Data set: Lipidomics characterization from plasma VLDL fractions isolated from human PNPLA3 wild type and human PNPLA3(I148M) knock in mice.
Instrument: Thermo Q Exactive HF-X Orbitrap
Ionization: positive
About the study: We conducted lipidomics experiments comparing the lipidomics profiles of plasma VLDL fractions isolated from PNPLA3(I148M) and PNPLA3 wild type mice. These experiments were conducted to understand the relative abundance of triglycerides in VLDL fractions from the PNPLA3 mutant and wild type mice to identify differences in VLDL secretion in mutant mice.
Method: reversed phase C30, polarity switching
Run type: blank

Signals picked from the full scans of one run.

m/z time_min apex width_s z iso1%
257.161 6.91 1.4e5 40 - -
760.578 6.93 3.8e5 66 - -
313.198 6.93 1.4e5 13 - -
747.566 6.94 3.2e5 63 - -
226.951 6.94 1.8e5 55 - -
224.820 6.94 1.7e5 45 - -
297.240 6.94 1.4e5 35 - -
267.218 6.94 1.4e5 19 - -
308.279 6.94 1.3e5 9 - -
474.390 6.96 3.7e5 128 - -
496.385 6.96 1.7e5 61 - -
437.346 6.96 1.6e5 55 - -
237.134 6.96 1.4e5 22 - -
479.348 6.97 1.8e5 62 - -
251.125 6.97 1.5e5 15 - -
392.337 6.97 1.4e5 7 - -
406.329 6.99 5.5e5 114 - -
791.592 6.99 2.6e5 51 - -
260.135 6.99 1.6e5 13 - -
381.340 6.99 1.4e5 21 - -
454.293 7.00 5.1e5 105 - -
436.342 7.00 3.5e5 69 - -
542.427 7.00 1.5e5 76 - -
237.185 7.00 1.4e5 17 - -
398.363 7.00 1.4e5 18 - -
469.393 7.02 2.5e5 53 - -
616.490 7.02 1.5e5 61 - -
329.193 7.02 1.5e5 132 - -
704.543 7.03 1.7e5 43 - -
309.130 7.03 1.4e5 6 - -
327.178 7.03 1.3e5 21 - -
464.394 7.03 1.3e5 4 - -
425.366 7.05 1.9e5 177 - -
804.605 7.06 2.8e5 70 - -
786.203 7.06 1.7e5 3 - -
339.178 7.06 1.6e5 7 - -
232.112 7.08 1.8e5 79 - -
224.012 7.08 1.7e5 7 - -
224.821 7.08 1.6e5 10 - -
286.238 7.08 1.4e5 5 - -
455.377 7.08 1.3e5 13 - -
261.066 7.09 5.2e5 4 - -
703.540 7.09 4.6e5 79 - -
242.035 7.09 4.5e5 4 - -
354.337 7.09 3.0e5 97 - -
350.298 7.09 1.8e5 60 - -
422.384 7.09 1.7e5 71 - -
313.162 7.09 1.7e5 10 - -
309.228 7.09 1.6e5 54 - -
209.165 7.09 1.4e5 8 - -
267.172 7.09 1.3e5 6 - -
301.162 7.09 1.3e5 24 - -
475.393 7.09 1.3e5 52 - -
541.451 7.11 4.1e5 77 - -
209.154 7.11 3.5e5 257 - -
319.284 7.11 2.1e5 59 - -
771.672 7.11 1.8e5 39 - -
701.547 7.11 1.7e5 15 - -
249.170 7.11 1.4e5 78 - -
300.113 7.11 1.4e5 6 - -
214.180 7.12 1.6e5 27 - -
741.579 7.12 1.4e5 23 - -
237.096 7.12 1.4e5 76 - -
240.153 7.14 1.3e5 22 - -
537.502 7.14 1.3e5 4 - -
420.368 7.15 2.0e5 111 - -
298.310 7.15 1.5e5 23 - -
281.122 7.15 1.5e5 57 - -
317.157 7.17 1.3e5 43 - -
452.358 7.18 1.9e5 79 - -
421.352 7.18 1.9e5 85 - -
762.692 7.18 1.8e5 19 - -
406.353 7.18 1.3e5 11 - -
667.605 7.20 3.3e5 30 - -
420.332 7.20 2.0e5 73 - -
311.256 7.20 1.9e5 341 - -
706.642 7.20 1.8e5 82 - -
211.169 7.21 1.5e5 88 - -
1090.140 7.24 1.9e5 22 - -
210.160 7.24 1.9e5 38 - -
759.673 7.25 4.8e5 43 - -
336.326 7.25 2.8e5 121 - -
785.688 7.25 1.8e5 37 - -
408.332 7.25 1.7e5 98 - -
266.196 7.25 1.4e5 30 - -
339.177 7.25 1.4e5 12 - -
333.188 7.25 1.4e5 20 - -
364.305 7.25 1.4e5 30 - -
478.410 7.29 1.9e5 112 - -
378.358 7.29 1.7e5 130 - -
241.129 7.29 1.5e5 74 - -
466.377 7.29 1.5e5 8 - -
224.012 7.29 1.4e5 6 - -
786.685 7.30 2.7e5 46 - -
1089.890 7.30 2.0e5 8 - -
803.703 7.30 1.4e5 10 - -
725.652 7.30 1.4e5 43 - -
1452.180 7.32 3.7e5 5 - -
720.653 7.32 1.4e5 45 - -
312.326 7.32 1.3e5 7 - -
393.297 7.33 1.8e5 105 - -
409.371 7.33 1.6e5 24 - -
224.821 7.33 1.6e5 11 - -
762.219 7.33 1.6e5 10 - -
244.166 7.33 1.4e5 51 - -
727.712 7.33 1.4e5 10 - -
204.134 7.33 1.4e5 15 - -
258.156 7.33 1.3e5 9 - -
774.709 7.34 4.8e5 18 1 46
384.326 7.34 4.0e5 80 - -
681.595 7.34 3.8e5 72 - -
875.756 7.34 3.2e5 35 1 61
1453.853 7.34 3.0e5 27 - -
1089.638 7.34 2.3e5 16 - -
739.704 7.34 2.1e5 68 - -
1459.842 7.34 1.6e5 5 1 91
787.668 7.34 1.6e5 12 - -
1460.514 7.34 1.4e5 17 - -
300.113 7.34 1.3e5 41 - -
279.181 7.34 1.3e5 15 - -
1460.177 7.36 2.1e5 21 - -
277.069 7.36 1.5e5 34 - -
307.031 7.38 1.7e5 53 - -
855.788 7.38 1.6e5 22 - -
265.166 7.38 1.5e5 21 - -
761.672 7.39 3.8e5 44 - -
743.641 7.39 2.2e5 45 - -
814.714 7.39 1.7e5 22 - -
310.235 7.39 1.5e5 27 - -
561.572 7.39 1.4e5 27 - -
701.691 7.41 2.1e5 70 - -
248.135 7.41 1.5e5 13 - -
702.214 7.42 4.7e5 9 1 61
740.700 7.42 2.8e5 41 - -
769.714 7.42 2.6e5 29 1 53
762.693 7.42 2.0e5 42 - -
295.188 7.42 1.6e5 66 - -
350.298 7.42 1.4e5 9 - -
287.146 7.42 1.4e5 33 - -
302.233 7.42 1.4e5 25 - -
269.161 7.42 1.4e5 26 - -
291.253 7.42 1.3e5 15 - -
645.629 7.44 3.6e5 36 1 55
766.717 7.44 1.7e5 23 - -
719.608 7.44 1.5e5 32 - -
791.592 7.44 1.4e5 18 - -
684.660 7.45 2.5e5 36 - -
319.173 7.47 1.4e5 6 - -
221.176 7.47 1.4e5 20 - -
293.173 7.52 1.4e5 39 - -
762.220 7.54 1.7e5 58 - -
786.203 7.54 1.7e5 6 - -
224.818 7.54 1.6e5 16 - -
350.298 7.54 1.4e5 23 - -
761.690 7.55 3.1e5 48 - -
340.357 7.55 1.8e5 57 - -
326.342 7.55 1.5e5 23 - -
726.611 7.57 3.7e5 28 - -
488.395 7.57 3.2e5 10 - -
493.350 7.57 2.8e5 9 - -
429.240 7.57 2.0e5 73 - -
269.197 7.57 1.7e5 328 - -
785.687 7.57 1.6e5 42 - -
748.684 7.58 3.1e5 70 - -
233.154 7.58 1.5e5 19 - -
331.002 7.58 1.4e5 12 - -
719.650 7.60 4.9e5 46 - -
234.134 7.60 1.5e5 27 - -
771.672 7.60 1.4e5 15 - -
716.631 7.61 2.1e5 91 - -
225.196 7.61 1.4e5 44 - -
646.633 7.63 1.5e5 29 - -
766.717 7.63 1.4e5 16 - -
788.687 7.63 1.4e5 11 - -
664.643 7.64 2.8e5 33 - -
744.661 7.64 1.8e5 50 - -
251.125 7.64 1.8e5 41 - -
540.517 7.64 1.4e5 9 - -
309.130 7.64 1.3e5 36 - -
356.909 7.66 1.5e5 13 - -
281.172 7.66 1.4e5 5 - -
536.524 7.66 1.4e5 44 - -
262.238 7.67 1.3e5 38 - -
431.350 7.69 3.1e5 18 - -
409.369 7.69 2.2e5 22 - -
328.284 7.69 1.5e5 12 - -
219.145 7.69 1.4e5 39 - -
254.161 7.69 1.3e5 27 - -
740.578 7.70 3.5e5 30 - -
743.641 7.70 1.8e5 28 - -
770.717 7.70 1.4e5 11 - -
492.403 7.72 3.1e5 18 1 50
270.243 7.73 2.8e5 56 - -
719.607 7.75 1.7e5 29 - -
248.135 7.76 1.3e5 18 - -
455.296 7.78 2.0e5 67 - -
224.820 7.78 1.6e5 20 - -
478.481 7.78 1.3e5 10 - -
311.182 7.78 1.3e5 21 - -
409.312 7.79 2.9e5 98 - -
266.173 7.79 2.4e5 103 - -
248.124 7.79 1.7e5 20 - -
833.241 7.81 1.3e5 7 - -
470.420 7.82 4.0e5 19 - -
682.598 7.82 1.9e5 72 - -
211.169 7.82 1.3e5 23 - -
269.210 7.83 1.8e5 141 - -
281.172 7.85 1.4e5 8 - -
786.203 7.86 1.8e5 22 - -
537.502 7.88 1.4e5 12 - -
419.315 7.89 1.9e5 157 - -
457.277 7.91 1.4e5 27 - -
237.112 7.92 1.6e5 179 - -
313.117 7.94 1.4e5 7 - -
327.177 7.95 1.4e5 50 - -
224.012 7.97 1.8e5 23 - -
423.345 8.01 3.6e5 135 - -
313.162 8.01 1.4e5 58 - -
479.348 8.04 1.4e5 9 - -
223.070 8.05 1.7e5 159 - -
302.233 8.05 1.7e5 241 - -
251.125 8.07 1.4e5 13 - -
775.711 8.07 1.4e5 33 - -
319.172 8.08 1.4e5 24 - -
275.124 8.11 1.6e5 8 - -
204.159 8.14 1.5e5 23 - -
301.162 8.17 1.6e5 48 - -
751.633 8.20 5.4e5 53 - -
730.654 8.20 5.2e5 53 - -
415.303 8.20 1.3e5 9 - -
1459.183 8.22 2.4e5 10 - -
293.173 8.23 1.4e5 22 - -
441.298 8.26 2.7e5 92 - -
345.188 8.26 1.4e5 103 - -
1460.848 8.27 1.7e5 21 - -
327.202 8.27 1.5e5 44 - -
266.147 8.29 1.5e5 19 - -
1090.142 8.30 3.1e5 19 - -
761.690 8.30 2.2e5 18 - -
371.101 8.30 1.4e5 26 - -
1453.187 8.32 5.5e5 19 1 74
1452.852 8.32 4.2e5 19 - -
1090.895 8.32 2.3e5 19 - -
1454.524 8.32 2.0e5 26 - -
226.951 8.32 1.9e5 100 - -
1458.849 8.33 2.0e5 26 - -
1090.644 8.35 3.2e5 12 - -
254.161 8.35 1.5e5 33 - -
281.172 8.35 1.4e5 31 - -
1460.514 8.35 1.4e5 14 - -
540.517 8.36 1.5e5 5 - -
752.636 8.38 2.7e5 29 - -
267.218 8.38 1.5e5 27 - -
595.523 8.38 1.3e5 26 - -
1090.394 8.39 3.5e5 16 - -
732.665 8.39 1.7e5 43 - -
1459.516 8.39 1.6e5 33 - -
578.571 8.39 1.6e5 20 - -
226.130 8.39 1.4e5 16 - -
225.196 8.41 1.4e5 26 - -
248.124 8.41 1.4e5 13 - -
262.238 8.42 1.5e5 37 - -
1458.514 8.44 1.7e5 20 - -
219.145 8.44 1.5e5 19 - -
224.150 8.44 1.5e5 42 - -
709.682 8.48 3.7e5 26 1 46
791.592 8.48 1.5e5 170 - -
731.662 8.49 3.0e5 46 - -
277.069 8.49 1.5e5 63 - -
260.135 8.49 1.3e5 17 - -
310.235 8.51 1.7e5 169 - -
832.241 8.51 1.4e5 69 - -
786.203 8.51 1.4e5 5 - -
589.603 8.51 1.3e5 36 - -
444.324 8.52 1.6e5 12 - -
776.233 8.60 3.5e5 8 1 72
231.159 8.61 1.4e5 13 - -
214.180 8.63 1.5e5 45 - -
1458.849 8.64 1.3e5 27 - -
404.331 8.70 1.6e5 167 - -
327.178 8.70 1.5e5 31 - -
318.300 8.72 1.7e5 53 - -
313.162 8.72 1.3e5 16 - -
309.131 8.74 1.4e5 99 - -
231.120 8.86 1.3e5 12 - -
415.303 8.89 1.3e5 18 - -
762.219 8.92 1.7e5 195 - -
225.196 8.95 1.3e5 67 - -
208.133 8.98 1.6e5 186 - -
307.031 8.98 1.5e5 28 - -
733.551 8.98 1.5e5 96 - -
275.123 9.00 1.7e5 119 - -
266.196 9.00 1.3e5 47 - -
1453.519 9.01 1.5e5 6 - -
233.154 9.04 1.5e5 84 - -
761.671 9.05 1.6e5 30 - -
241.129 9.05 1.5e5 71 - -
717.556 9.05 1.3e5 67 - -
531.525 9.07 1.3e5 6 - -
227.187 9.08 1.5e5 29 - -
542.427 9.10 1.4e5 34 - -
254.161 9.10 1.4e5 47 - -
257.161 9.10 1.3e5 54 - -
280.097 9.14 1.3e5 19 - -
231.120 9.25 1.6e5 4 - -
453.398 9.25 1.5e5 130 - -
294.939 9.28 1.4e5 11 - -
279.181 9.33 1.6e5 181 - -
265.202 9.39 1.4e5 39 - -
447.345 9.42 2.1e5 75 - -
452.358 9.42 1.4e5 27 - -
512.504 9.44 2.8e5 57 - -
832.241 9.47 1.6e5 87 - -
355.934 9.47 1.5e5 4 - -
356.286 9.47 1.3e5 8 - -
289.162 9.51 1.4e5 12 - -
252.909 9.51 1.4e5 24 - -
433.366 9.54 2.0e5 8 - -
428.410 9.56 1.7e5 7 - -
408.332 9.56 1.4e5 23 - -
254.138 9.59 1.5e5 157 - -
249.171 9.59 1.4e5 232 - -
407.335 9.62 1.4e5 11 - -
259.094 9.63 1.3e5 71 - -
582.545 9.65 1.5e5 4 - -
371.101 9.65 1.4e5 14 - -
786.203 9.65 1.3e5 13 - -
204.117 9.66 1.4e5 44 - -
466.535 9.69 5.2e5 6 1 38
633.630 9.69 1.6e5 37 - -
244.140 9.79 1.8e5 263 - -
740.700 9.79 1.4e5 9 - -
546.488 9.82 2.0e5 83 - -
279.106 9.84 1.5e5 51 - -
204.159 9.84 1.3e5 41 - -
850.252 9.88 2.6e5 8 1 81
219.145 9.88 1.8e5 201 - -
308.243 9.88 1.3e5 46 - -
395.350 9.90 5.5e5 94 - -
293.196 9.90 1.4e5 16 - -
207.085 9.93 1.5e5 119 - -
476.307 9.93 1.3e5 18 - -
509.469 9.94 1.5e5 44 - -
289.162 9.94 1.5e5 45 - -
266.147 9.94 1.4e5 46 - -
208.133 9.94 1.3e5 18 - -
786.203 9.94 1.3e5 12 - -
226.130 9.94 1.3e5 30 - -
290.234 9.96 1.8e5 242 - -
761.672 9.96 1.7e5 18 - -
241.129 9.96 1.6e5 102 - -
313.198 9.99 1.3e5 98 - -
204.134 10.01 1.6e5 151 - -
577.548 10.04 1.5e5 38 - -
319.173 10.06 1.4e5 134 - -
216.146 10.07 1.3e5 22 - -
248.124 10.09 1.7e5 153 - -
209.165 10.09 1.4e5 15 - -
759.673 10.10 1.7e5 107 - -
322.252 10.13 5.0e5 8 - -
761.670 10.16 1.6e5 17 - -
804.604 10.16 1.4e5 11 - -
640.586 10.21 4.0e5 44 - -
356.909 10.22 1.4e5 127 - -
313.162 10.24 1.4e5 21 - -
280.097 10.25 1.5e5 13 - -
528.499 10.28 1.7e5 42 - -
674.620 10.29 4.3e5 36 1 52
323.256 10.29 1.6e5 29 - -
297.167 10.29 1.5e5 45 - -
208.133 10.29 1.4e5 26 - -
719.650 10.31 2.0e5 120 - -
695.549 10.31 1.7e5 45 - -
307.031 10.31 1.6e5 66 - -
265.202 10.31 1.3e5 49 - -
702.649 10.32 2.4e5 34 - -
561.518 10.32 1.6e5 34 - -
224.150 10.32 1.6e5 93 - -
313.162 10.32 1.5e5 13 - -
408.332 10.32 1.4e5 75 - -
716.639 10.35 2.5e5 42 - -
577.547 10.35 1.6e5 6 - -
248.135 10.35 1.4e5 27 - -
509.494 10.35 1.4e5 47 - -
660.609 10.37 4.0e5 36 - -
531.408 10.37 1.6e5 37 - -
339.177 10.37 1.6e5 269 - -
311.183 10.37 1.4e5 217 - -
280.097 10.40 1.3e5 7 - -
605.544 10.41 1.4e5 50 - -
661.610 10.43 1.4e5 9 - -
254.138 10.44 1.3e5 42 - -
455.377 10.46 1.7e5 248 - -
204.159 10.47 1.4e5 30 - -
339.373 10.49 1.8e5 304 - -
233.154 10.50 1.8e5 147 - -
452.358 10.53 1.4e5 84 - -
740.578 10.54 1.5e5 5 - -
717.555 10.54 1.3e5 44 - -
577.547 10.56 2.3e5 13 - -
